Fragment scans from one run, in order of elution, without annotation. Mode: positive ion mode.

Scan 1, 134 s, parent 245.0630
strong (>30%): 245.063
medium (5-30%): 191.107 215.053

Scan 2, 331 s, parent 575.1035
strong (>30%): 575.101
medium (5-30%): 81.070 89.060 95.086 101.071 126.995

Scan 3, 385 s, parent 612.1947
strong (>30%): 91.057 285.009 299.061 355.070 404.980 432.992 446.974
medium (5-30%): 223.064 225.043 371.102

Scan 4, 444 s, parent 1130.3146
strong (>30%): 91.057 167.056 225.043 239.095 285.009 299.061 300.062 355.070 359.029 429.088

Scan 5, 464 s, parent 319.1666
strong (>30%): 319.166
medium (5-30%): 90.977 244.859 254.844 272.855
weak (<5%): 113.964 198.855 226.849 295.870

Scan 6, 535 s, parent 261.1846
strong (>30%): 261.185
medium (5-30%): 205.122 237.909
weak (<5%): 93.886 182.889

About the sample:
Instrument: Q-Exactive
Study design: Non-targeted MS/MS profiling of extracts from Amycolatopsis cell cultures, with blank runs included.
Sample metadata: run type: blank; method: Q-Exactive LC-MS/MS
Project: Amycolatopsis Extracts
